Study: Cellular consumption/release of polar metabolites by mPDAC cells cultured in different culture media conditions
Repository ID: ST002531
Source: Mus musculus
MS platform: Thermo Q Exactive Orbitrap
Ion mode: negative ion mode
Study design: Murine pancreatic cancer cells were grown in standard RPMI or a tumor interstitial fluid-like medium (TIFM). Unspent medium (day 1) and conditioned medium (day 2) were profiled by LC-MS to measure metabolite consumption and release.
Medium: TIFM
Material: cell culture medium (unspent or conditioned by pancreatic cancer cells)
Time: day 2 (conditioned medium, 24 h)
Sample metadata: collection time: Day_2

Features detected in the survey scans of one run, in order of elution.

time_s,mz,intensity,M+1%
492,283.267,1.2e5,-
492,865.189,7.8e4,-
492,222.052,7.6e4,-
492,115.004,6.8e4,-
492,323.050,6.0e4,-
492,284.027,5.7e4,-
492,245.159,5.5e4,-
492,256.744,5.3e4,-
492,241.097,4.9e4,-
492,257.006,4.8e4,-
492,129.057,4.8e4,-
492,89.206,4.5e4,-
492,360.120,4.4e4,-
492,98.026,4.3e4,-
492,81.197,4.1e4,-
492,75.796,3.7e4,-
492,152.011,3.4e4,-
492,88.799,3.0e4,-
494,503.104,1.4e5,-
494,184.063,1.1e5,-
494,381.120,9.6e4,-
494,189.079,8.3e4,-
494,132.031,6.3e4,-
494,753.670,6.0e4,-
494,97.521,4.5e4,-
494,411.496,4.5e4,-
494,121.235,3.7e4,-
494,72.690,3.4e4,-
495,157.086,2.0e5,-
495,269.089,1.3e5,-
495,417.141,1.2e5,-
495,202.050,9.2e4,-
495,242.105,7.1e4,-
495,259.050,6.5e4,-
495,218.072,6.5e4,-
495,112.053,6.4e4,-
495,293.178,6.1e4,-
495,311.171,6.0e4,-
495,264.920,5.0e4,-
495,125.902,4.6e4,-
495,128.692,4.5e4,-
495,108.030,3.8e4,-
495,74.531,3.3e4,-
495,115.922,3.3e4,-
495,74.219,3.0e4,-
496,236.006,2.5e5,-
496,156.063,1.9e5,-
496,156.094,1.3e5,-
496,273.103,1.2e5,-
496,242.043,7.5e4,-
496,314.120,6.6e4,-
496,238.130,6.1e4,-
496,244.967,4.9e4,-
496,194.060,4.7e4,-
496,133.993,4.2e4,-
496,199.002,3.7e4,-
497,117.930,7.3e4,-
497,225.073,3.9e4,-
498,149.047,1.2e5,-
498,423.934,8.7e4,-
498,159.480,7.4e4,-
498,384.167,5.7e4,-
498,304.018,3.7e4,-
499,156.090,5.5e4,-
499,227.131,3.6e4,-
499,166.995,2.7e4,-
499,114.935,2.4e4,-
501,227.080,2.3e5,-
501,304.984,1.2e5,-
501,173.058,7.2e4,-
501,192.913,6.4e4,-
501,286.973,6.1e4,-
501,495.118,5.8e4,-
501,208.995,4.7e4,-
501,303.987,2.8e4,-
501,157.052,2.7e4,-
502,416.010,1.9e5,26
502,276.014,1.3e5,-
502,294.024,5.6e4,-
502,415.014,5.5e4,-
502,256.061,3.1e4,-
503,195.908,1.7e5,-
503,278.987,1.2e5,-
503,354.035,1.2e5,-
503,156.087,1.1e5,-
503,132.869,2.9e4,-
503,170.084,2.2e4,-
503,382.962,2.0e4,-
504,511.998,4.5e4,-
504,156.090,3.1e4,-
504,143.109,2.8e4,-
504,193.073,2.6e4,-
504,172.994,2.5e4,-
505,105.003,3.4e4,-
505,187.099,2.9e4,-
505,423.941,2.8e4,-
505,160.099,2.7e4,-
507,141.018,4.5e4,-
507,283.080,3.3e4,-
507,113.000,2.9e4,-
